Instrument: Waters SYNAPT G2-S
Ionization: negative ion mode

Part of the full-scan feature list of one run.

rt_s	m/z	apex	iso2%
33	534.843	8.9e2	-
38	184.877	1.8e3	-
39	280.020	2.7e3	-
39	333.058	2.4e3	-
39	92.928	9.8e2	-
40	171.006	3.4e3	-
40	303.002	2.9e3	-
40	258.038	2.5e3	-
40	241.012	2.5e3	-
41	201.802	3.4e3	-
41	152.996	2.5e3	-
41	193.816	1.8e3	-
41	167.997	1.6e3	-
41	211.001	1.2e3	-
42	287.054	2.9e3	-
42	78.959	2.3e3	-
42	158.847	1.5e3	-
42	166.834	1.0e3	-
43	279.027	5.3e3	-
43	596.944	5.0e3	-
43	582.967	5.0e3	-
43	242.079	4.2e3	-
43	308.099	4.0e3	-
43	152.003	3.8e3	-
43	136.008	2.3e3	-
43	181.029	1.9e3	-
43	120.013	1.9e3	-
43	87.009	1.5e3	-
43	302.053	1.3e3	-
43	212.024	1.2e3	-
43	462.091	8.4e2	-
44	127.052	5.4e3	-
44	286.060	5.1e3	-
44	377.085	3.2e3	-
44	196.029	3.2e3	-
44	288.975	2.9e3	-
44	315.024	2.6e3	-
44	381.109	2.5e3	-
44	106.981	1.9e3	-
44	119.035	1.9e3	-
44	154.018	1.7e3	-
44	101.025	1.7e3	-
44	109.041	1.5e3	-
44	321.131	1.5e3	-
44	80.965	1.4e3	-
44	211.084	1.2e3	-
44	342.048	9.8e2	-
46	466.123	5.5e3	-
46	124.992	5.4e3	-
46	125.002	5.1e3	-
46	179.056	3.6e3	-
46	251.077	2.7e3	-
46	341.108	2.6e3	-
46	235.039	2.2e3	-
46	383.103	2.2e3	-
46	129.020	1.6e3	-
46	149.046	1.6e3	-
46	309.017	1.0e3	-
46	220.083	8.9e2	-
47	589.257	5.5e3	-
47	388.183	4.7e3	-
47	382.100	4.6e3	-
47	115.004	4.3e3	-
47	347.156	3.8e3	-
47	403.184	3.8e3	-
47	203.068	3.6e3	-
47	200.055	3.6e3	-
47	290.088	3.5e3	-
47	317.146	3.5e3	-
47	373.172	3.3e3	-
47	444.209	3.1e3	-
47	402.199	2.9e3	-
47	331.162	2.8e3	-
47	274.103	2.8e3	-
47	532.235	2.7e3	-
47	301.151	2.6e3	-
47	374.168	2.5e3	-
47	374.086	2.4e3	-
47	153.031	2.4e3	-
47	182.046	2.3e3	-
47	432.172	2.3e3	-
47	273.121	2.2e3	-
47	215.104	2.2e3	-
47	151.985	2.2e3	-
47	475.215	2.1e3	-
47	256.093	2.1e3	-
47	96.961	2.1e3	-
47	358.172	1.9e3	-
47	333.141	1.8e3	-
47	345.177	1.8e3	-
47	315.167	1.8e3	-
47	274.141	1.8e3	-
47	401.176	1.7e3	-
47	233.078	1.7e3	-
47	289.116	1.6e3	-
47	173.093	1.6e3	-
47	170.046	1.6e3	-
47	371.156	1.5e3	-
47	232.094	1.4e3	-
47	161.045	1.3e3	-
